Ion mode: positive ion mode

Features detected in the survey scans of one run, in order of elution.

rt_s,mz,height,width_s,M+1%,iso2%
489,119.054,6.4e0,6,-,-
491,142.983,9.7e0,5,-,-
492,241.884,2.7e1,7,-,-
492,172.992,1.3e1,5,-,-
493,144.993,6.9e0,5,-,-
493,111.516,2.1e1,4,-,-
493,143.042,6.1e0,3,-,-
494,254.917,6.1e0,5,-,-
495,158.014,2.8e1,4,-,-
495,115.960,6.5e0,4,-,-
495,102.096,6.1e0,6,-,-
495,167.986,3.0e0,3,-,-
496,128.954,4.6e1,6,-,-
497,130.970,1.0e2,27,-,-
498,112.016,8.1e1,4,-,-
498,110.021,5.1e1,17,-,-
498,110.526,6.7e0,6,-,-
498,334.298,4.1e0,5,-,-
498,148.955,3.0e0,4,-,-
499,176.972,1.1e1,5,-,-
500,149.958,2.2e1,4,-,-
501,187.962,7.3e0,6,-,-
501,101.036,4.1e0,5,-,-
502,110.522,9.1e0,4,-,-
502,111.524,2.9e1,3,-,-
502,223.995,1.0e1,4,-,-
503,158.011,2.8e1,6,-,-
503,100.512,2.2e1,7,-,-
503,112.515,1.0e1,3,-,-
504,149.948,1.5e1,3,-,-
504,111.981,2.1e1,7,-,-
504,153.991,9.8e0,5,-,-
505,156.970,1.8e1,4,-,-
506,143.990,7.1e0,3,-,-
507,102.035,1.4e1,5,-,-
507,101.050,1.4e1,6,-,-
507,186.960,9.4e1,6,-,-
507,141.965,6.4e1,3,-,-
507,113.969,4.8e1,9,-,-
508,130.015,1.8e1,6,-,-
508,139.028,8.8e0,3,-,-
508,129.060,6.1e0,5,-,-
508,204.967,6.1e0,6,-,-
509,147.962,9.1e0,3,-,-
509,113.018,2.2e1,4,-,-
509,154.980,2.0e1,4,-,-
510,159.966,2.7e1,7,-,-
512,112.018,8.8e1,35,-,-
512,113.966,4.7e1,11,-,-
512,111.981,1.1e1,3,-,-
513,165.989,8.1e0,3,-,-
513,145.930,1.0e1,5,-,-
513,131.966,8.1e0,6,-,-
514,130.020,1.3e1,5,-,-
516,111.522,2.2e1,8,-,-
517,112.020,8.9e1,6,-,-
518,119.059,8.1e0,3,-,-
520,173.982,4.1e0,4,-,-
521,110.021,5.6e1,5,-,-
521,127.965,5.5e0,4,-,-
522,275.891,7.1e0,6,-,-
523,128.956,4.2e1,3,-,-
523,184.982,3.4e1,4,-,-
523,172.970,1.2e1,5,-,-
523,113.016,1.8e1,4,-,-
523,112.526,1.8e1,8,-,-
523,144.974,8.2e0,4,-,-
524,115.975,7.2e0,5,-,-
524,169.977,1.4e1,5,-,-
525,110.017,5.5e1,2,-,-
525,139.994,1.3e1,3,-,-
525,100.512,2.3e1,4,13,-
526,111.522,3.1e1,22,-,-
526,145.923,1.2e1,4,-,-
526,129.043,9.1e0,6,-,-
526,101.070,8.1e0,4,-,-
528,241.878,1.7e1,5,-,-
528,102.501,5.1e0,4,-,-
528,126.961,6.0e0,5,-,-
529,158.006,3.7e1,3,-,-
529,210.916,6.1e0,4,-,-
530,128.955,4.8e1,3,-,-
530,143.960,1.8e1,8,-,-
530,130.020,9.2e0,6,-,-
530,171.990,2.3e1,3,-,-
531,112.519,1.8e1,12,-,-
531,258.888,1.8e1,6,-,-
531,110.021,6.4e1,16,-,-
532,156.966,2.5e1,8,-,-
532,141.963,6.7e1,23,-,-
532,182.982,4.2e1,4,-,-
532,113.016,2.0e1,6,-,-
534,114.973,1.0e1,4,-,-
534,157.036,6.3e0,6,-,-
534,408.796,3.0e0,4,-,-
535,313.897,5.1e0,6,-,-
535,110.516,6.1e0,9,-,-
536,100.017,8.1e0,4,-,-
537,129.053,4.8e0,4,-,-
538,144.991,1.0e1,3,-,-
